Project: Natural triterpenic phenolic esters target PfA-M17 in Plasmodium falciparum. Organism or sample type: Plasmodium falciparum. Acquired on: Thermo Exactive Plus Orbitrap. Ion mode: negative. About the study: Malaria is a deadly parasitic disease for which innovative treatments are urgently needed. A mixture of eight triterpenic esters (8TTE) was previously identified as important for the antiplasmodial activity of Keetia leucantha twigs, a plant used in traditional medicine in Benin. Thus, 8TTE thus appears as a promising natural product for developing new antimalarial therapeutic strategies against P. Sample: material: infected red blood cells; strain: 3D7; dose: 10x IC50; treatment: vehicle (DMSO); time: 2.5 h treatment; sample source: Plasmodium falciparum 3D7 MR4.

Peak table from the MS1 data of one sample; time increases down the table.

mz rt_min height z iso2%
330.184 19.13 2.3e6 1 38
382.259 19.13 1.3e6 - -
266.212 19.14 4.4e6 1 -
434.265 19.14 4.3e6 1 -
358.223 19.14 2.6e6 1 -
334.179 19.14 1.3e6 - -
302.189 19.14 1.1e6 - -
375.205 19.14 6.5e5 - -
627.421 19.14 6.3e5 - -
408.311 19.14 6.2e5 - -
359.210 19.14 6.0e5 - -
374.244 19.15 1.4e6 - -
509.395 19.15 6.7e5 - -
388.225 19.15 5.6e5 - -
629.401 19.16 1.5e6 1 -
458.312 19.16 1.1e6 1 -
351.205 19.16 9.2e5 - -
324.194 19.16 8.2e5 - -
513.354 19.16 7.3e5 - -
394.223 19.16 5.5e5 - -
335.210 19.17 5.4e6 1 33
281.175 19.17 4.9e6 1 -
288.217 19.17 3.0e6 1 -
375.249 19.17 2.8e6 1 -
559.395 19.17 2.6e6 1 -
380.243 19.17 2.6e6 1 -
407.254 19.17 1.9e6 1 -
543.364 19.17 1.6e6 1 -
523.374 19.17 1.2e6 - -
296.150 19.17 7.0e5 - -
386.290 19.17 6.5e5 - -
404.264 19.17 5.5e5 - -
601.406 19.18 2.7e6 1 -
584.427 19.18 2.1e6 1 -
571.395 19.18 1.8e6 1 -
542.417 19.18 1.7e6 1 -
314.233 19.18 1.6e6 - -
554.416 19.18 1.6e6 1 -
526.385 19.18 1.1e6 1 -
265.144 19.18 8.9e5 - -
540.401 19.18 8.4e5 - -
387.286 19.18 7.8e5 - -
303.228 19.18 6.9e5 - -
535.374 19.18 6.5e5 - -
387.241 19.19 2.3e6 1 34
373.234 19.19 2.1e6 1 -
331.179 19.19 2.1e6 - -
370.223 19.19 1.6e6 1 -
279.207 19.19 1.1e6 - -
608.390 19.19 1.0e6 - -
327.181 19.19 9.2e5 - -
580.395 19.19 8.9e5 - -
550.385 19.19 8.6e5 - -
280.227 19.19 8.2e5 - -
333.176 19.19 6.9e5 - -
346.203 19.19 6.8e5 - -
381.239 19.19 6.5e5 - -
606.448 19.19 5.7e5 - -
355.223 19.20 2.8e6 1 -
351.265 19.20 2.1e6 1 -
612.421 19.20 1.8e6 - -
252.196 19.20 9.9e5 - -
664.453 19.20 6.9e5 1 -
308.186 19.20 6.8e5 - -
522.354 19.20 6.2e5 - -
258.207 19.20 5.7e5 - -
318.228 19.21 2.6e6 1 -
552.401 19.21 8.1e5 1 -
610.405 19.22 1.1e6 1 -
613.406 19.22 2.6e6 1 -
592.395 19.22 2.3e6 1 -
315.192 19.22 2.1e6 - -
648.458 19.22 1.6e6 1 -
380.207 19.22 1.5e6 1 -
296.177 19.22 1.3e6 - -
551.369 19.22 7.7e5 - -
613.425 19.22 6.5e5 - -
387.249 19.22 6.3e5 - -
555.400 19.22 6.1e5 - -
606.411 19.23 2.1e6 1 -
594.411 19.23 1.6e6 1 -
577.385 19.23 1.2e6 1 -
583.395 19.23 9.9e5 1 -
596.427 19.24 3.8e6 1 -
309.218 19.24 3.5e6 1 -
402.210 19.24 2.0e6 - -
609.374 19.24 1.9e6 1 -
610.442 19.24 1.8e6 1 -
366.228 19.24 1.5e6 - -
313.165 19.24 1.4e6 - -
401.214 19.24 1.1e6 - -
622.515 19.24 9.9e5 1 -
578.416 19.24 8.7e5 - -
523.338 19.24 7.9e5 - -
624.421 19.24 7.8e5 1 -
620.426 19.24 5.8e5 - -
306.184 19.24 5.6e5 - -
358.203 19.25 4.5e6 1 -
596.536 19.25 3.9e6 1 -
425.338 19.25 3.5e6 1 -
580.432 19.25 3.4e6 1 -
371.290 19.25 3.2e6 1 -
278.176 19.25 2.6e6 1 -
373.311 19.25 2.0e6 1 82
607.395 19.25 1.5e6 - -
313.249 19.25 1.4e6 - -
609.483 19.25 1.4e6 1 -
345.194 19.25 1.3e6 - -
608.427 19.25 1.1e6 1 -
357.206 19.25 1.1e6 - -
344.258 19.25 1.0e6 - -
332.163 19.25 8.5e5 - -
351.222 19.25 8.1e5 - -
612.530 19.25 7.6e5 - -
625.587 19.25 7.2e5 - -
510.390 19.25 6.7e5 - -
427.353 19.25 6.5e5 - -
331.238 19.25 6.3e5 - -
626.437 19.25 6.1e5 - -
663.469 19.25 5.8e5 - -
357.239 19.26 5.3e6 1 -
297.217 19.26 5.0e6 1 -
283.238 19.26 4.7e6 1 -
384.242 19.26 4.3e6 1 31
349.225 19.26 2.6e6 - -
423.322 19.26 1.9e6 1 -
565.385 19.26 1.8e6 1 -
661.453 19.26 1.7e6 1 -
405.252 19.26 1.3e6 - -
666.469 19.26 1.3e6 1 -
293.176 19.26 1.2e6 - -
317.199 19.26 1.2e6 - -
347.209 19.26 1.2e6 - -
333.194 19.26 1.1e6 - -
661.562 19.26 7.8e5 - -
650.436 19.26 7.7e5 - -
336.194 19.26 6.0e5 - -
264.160 19.26 5.5e5 - -
428.312 19.27 2.8e6 1 -
304.168 19.27 2.1e6 - -
594.447 19.27 1.3e6 1 -
251.176 19.27 1.2e6 - -
581.489 19.27 1.2e6 - -
374.273 19.27 1.0e6 1 -
575.417 19.27 8.8e5 - -
306.165 19.27 7.0e5 - -
368.207 19.27 6.5e5 - -
429.296 19.28 3.0e6 1 -
356.243 19.28 2.2e6 1 -
697.537 19.28 1.2e6 1 -
351.228 19.28 1.0e6 - -
702.516 19.28 8.8e5 1 -
659.474 19.28 7.9e5 - -
410.290 19.28 6.9e5 - -
339.228 19.29 2.3e6 1 -
320.222 19.29 1.8e6 1 -
372.219 19.29 1.5e6 - -
345.239 19.29 1.4e6 - -
329.196 19.29 1.3e6 - -
269.175 19.29 1.2e6 - -
441.332 19.29 9.5e5 - -
401.265 19.29 9.5e5 - -
569.416 19.29 9.1e5 - -
564.390 19.29 5.4e5 - -
424.306 19.30 5.3e6 1 -
373.270 19.30 5.0e6 - -
636.458 19.30 4.5e6 1 9
625.515 19.30 2.6e6 1 -
526.421 19.30 2.1e6 1 -
567.400 19.30 1.9e6 1 -
563.405 19.30 1.4e6 - -
631.479 19.30 1.3e6 1 -
609.410 19.30 1.1e6 1 -
437.337 19.30 9.1e5 - -
549.390 19.30 8.9e5 - -
370.259 19.31 5.4e6 1 -
567.473 19.31 1.6e6 1 -
581.416 19.31 1.5e6 1 -
511.374 19.31 1.5e6 1 -
456.296 19.31 9.2e5 - -
603.437 19.31 8.8e5 1 -
253.168 19.31 8.1e5 - -
551.442 19.31 7.2e5 - -
495.343 19.31 7.0e5 - -
551.406 19.31 5.4e5 - -
565.421 19.32 5.4e6 1 -
523.374 19.32 1.7e6 1 -
400.233 19.32 1.3e6 1 -
343.227 19.32 7.2e5 - -
322.274 19.32 5.7e5 - -
611.426 19.32 5.4e5 - -
269.187 19.33 2.5e6 1 -
372.238 19.33 1.2e6 1 -
567.437 19.33 1.2e6 1 -
368.291 19.33 6.8e5 - -
597.411 19.34 5.4e6 1 8
582.448 19.34 3.0e6 1 -
316.249 19.34 2.3e6 1 -
304.193 19.34 2.2e6 1 -
439.353 19.34 9.6e5 - -
